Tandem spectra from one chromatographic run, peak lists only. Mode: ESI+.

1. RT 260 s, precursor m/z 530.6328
# m/e;Abund
89.060;604
133.085;999
144.078;272
177.113;422
178.114;104
221.137;119
233.107;103
249.120;117
349.185;153
393.209;249
405.207;123
437.233;243
449.236;274
481.261;450
482.267;97
493.260;446
519.266;101
525.289;442
526.293;165

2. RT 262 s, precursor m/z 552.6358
# m/e;Abund
89.061;29
133.085;40
144.077;21
166.091;19
177.112;32
233.071;14
393.210;22
437.236;25
449.234;13
481.260;30
482.276;13
493.260;25
525.287;45
535.961;11
537.290;26
550.631;232
550.964;140
552.636;999

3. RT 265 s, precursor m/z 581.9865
# m/e;Abund
89.060;23
131.072;16
133.087;58
177.112;16
303.110;16
437.236;18
449.237;16
479.241;12
493.267;19
525.287;42
558.016;13
565.311;12
567.308;13
569.315;31
579.296;12
579.336;32
579.978;130
580.314;161
581.986;999

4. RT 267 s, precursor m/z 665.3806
# m/e;Abund
89.061;57
133.086;189
134.088;26
144.078;27
177.111;57
251.077;22
425.163;29
426.163;29
431.177;999
432.183;207
433.184;34
437.231;27
481.263;51
525.295;39
569.319;39
613.364;34
622.040;39
657.365;25
658.356;23
663.315;34
663.362;68
663.689;40

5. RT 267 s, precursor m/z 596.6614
# m/e;Abund
87.043;69
89.060;357
102.067;132
133.085;436
145.123;56
177.113;180
387.213;107
393.207;60
425.162;999
426.157;165
427.169;71
431.174;273
437.244;86
481.261;120
483.122;100
493.267;72
525.292;151
569.314;131
581.314;58
594.653;186
594.992;133
596.663;679

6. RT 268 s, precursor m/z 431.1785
# m/e;Abund
124.938;148
185.115;50
287.063;132
288.065;14
431.178;999

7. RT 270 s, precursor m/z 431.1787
# m/e;Abund
124.938;160
142.950;8
176.895;6
185.115;50
285.037;6
287.063;138
288.068;15
431.178;999

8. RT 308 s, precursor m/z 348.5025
# m/e;Abund
123.081;999

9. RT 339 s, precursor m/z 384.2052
# m/e;Abund
67.054;43
81.072;26
95.086;72
121.026;68
123.044;27
133.027;43
135.118;24
137.132;211
138.135;38
148.040;165
149.024;999
150.027;85
150.051;25
154.160;47
160.040;26
165.066;65
166.050;237
167.050;33
225.109;31
228.096;24
284.164;219
285.165;35

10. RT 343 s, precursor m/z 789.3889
# m/e;Abund
789.385;999
789.474;100

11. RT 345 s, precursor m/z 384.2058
# m/e;Abund
81.071;64
95.085;67
137.130;117
148.041;82
149.024;999
165.070;47
166.050;184
167.051;58
175.015;98
284.163;145
285.167;60
301.191;89

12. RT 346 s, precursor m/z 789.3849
# m/e;Abund
787.426;16
789.383;999

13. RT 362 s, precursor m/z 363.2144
# m/e;Abund
79.056;58
93.034;57
95.084;96
105.034;531
121.030;80
122.059;55
135.117;48
137.129;137
148.039;272
149.024;519
150.027;58
154.157;62
165.067;83
166.051;107
246.117;49
284.166;89
301.187;82
314.065;67
363.213;999

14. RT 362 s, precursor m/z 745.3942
# m/e;Abund
745.395;999

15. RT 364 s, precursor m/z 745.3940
# m/e;Abund
161.016;30
745.393;999

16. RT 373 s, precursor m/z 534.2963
# m/e;Abund
95.087;62
137.133;591
148.040;241
149.024;999
150.027;93
154.160;164
166.051;325
167.050;51
178.050;135
283.182;79
284.166;208
301.191;55
302.175;217
361.240;53
430.213;44
448.223;411
449.219;117
450.209;93
451.775;51
466.236;102
532.311;47
534.294;69

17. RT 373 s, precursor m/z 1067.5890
# m/e;Abund
300.205;29
302.170;55
448.222;31
466.240;48
601.395;42
602.355;112
603.374;59
766.402;27
767.420;59
768.429;29
902.560;68
903.549;55
1067.585;999

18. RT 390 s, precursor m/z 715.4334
# m/e;Abund
89.060;24
133.086;26
307.260;40
308.277;21
649.397;26
649.895;19
690.074;29
690.409;25
712.427;22
715.434;999

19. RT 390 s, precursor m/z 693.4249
# m/e;Abund
89.061;20
128.955;28
158.964;21
226.954;26
307.216;22
307.263;105
613.331;21
646.045;38
646.386;50
675.398;35
690.074;116
690.405;180
690.746;148
691.079;46
691.412;47
693.420;999

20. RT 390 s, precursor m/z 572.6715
# m/e;Abund
307.265;72
506.806;55
528.642;66
569.322;54
572.672;999

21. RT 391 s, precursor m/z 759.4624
# m/e;Abund
89.063;11
95.088;8
133.089;21
140.068;12
177.114;30
216.921;11
307.262;84
308.270;25
693.415;22
693.925;10
734.107;14
756.457;13
756.963;7
757.467;18
759.460;999

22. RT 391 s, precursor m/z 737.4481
# m/e;Abund
67.056;5
89.061;23
133.087;20
135.121;5
137.132;6
177.111;14
188.103;5
221.138;6
307.263;87
308.267;18
671.408;13
671.908;6
734.094;16
734.434;63
734.775;17
734.941;11
735.106;18
735.439;9
735.944;8
737.447;999

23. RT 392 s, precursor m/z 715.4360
# m/e;Abund
81.071;9
89.062;15
131.072;9
133.086;30
134.088;10
144.079;13
177.112;18
245.235;8
307.264;152
308.266;24
581.309;8
613.349;8
646.050;8
649.408;10
690.082;33
690.416;20
690.738;17
691.081;9
712.418;19
712.935;10
713.440;10
715.435;999

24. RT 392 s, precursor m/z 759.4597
# m/e;Abund
87.045;7
89.061;10
95.086;9
133.086;27
140.070;11
145.084;6
177.112;8
216.922;7
245.225;6
307.264;82
308.265;18
325.271;5
693.421;31
693.920;16
694.432;5
734.101;6
734.438;6
734.763;6
756.455;13
756.952;17
757.450;9
759.459;999

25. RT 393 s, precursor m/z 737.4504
# m/e;Abund
87.046;8
89.060;13
131.066;9
133.085;37
177.112;18
289.252;8
307.264;112
308.264;34
671.408;10
671.915;10
672.417;11
690.411;16
719.430;8
719.765;14
734.097;24
734.441;106
734.767;32
734.941;12
735.100;21
735.442;10
737.448;999

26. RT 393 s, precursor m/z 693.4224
# m/e;Abund
89.059;21
133.087;56
145.085;17
177.112;27
226.950;23
263.239;18
307.262;114
308.268;17
310.851;17
646.044;54
646.372;19
646.719;24
647.063;18
675.401;19
675.735;21
676.065;29
690.073;182
690.407;383
690.741;237
691.082;69
691.410;66
693.421;999

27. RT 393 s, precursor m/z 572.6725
# m/e;Abund
306.213;61
307.264;112
570.674;80
572.672;999

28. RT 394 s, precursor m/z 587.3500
# m/e;Abund
90.979;39
177.109;47
307.263;118
308.264;45
525.291;38
558.028;44
584.375;36
585.355;52
585.677;46
587.345;999

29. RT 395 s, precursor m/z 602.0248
# m/e;Abund
133.087;66
200.947;86
267.164;75
307.261;192
558.333;81
598.675;72
600.017;90
600.357;67
602.022;999

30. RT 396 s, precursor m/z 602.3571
# m/e;Abund
213.185;487
371.165;304
567.334;293
602.357;999

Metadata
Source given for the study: Marine Sediment
MS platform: impact
Study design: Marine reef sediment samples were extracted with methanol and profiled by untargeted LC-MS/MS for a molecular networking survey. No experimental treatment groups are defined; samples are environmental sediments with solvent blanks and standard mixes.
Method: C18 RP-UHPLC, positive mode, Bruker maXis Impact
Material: marine reef sediment
Extract: 50% methanol
Title: SEED Sediment Samples Dec 2018
Accession: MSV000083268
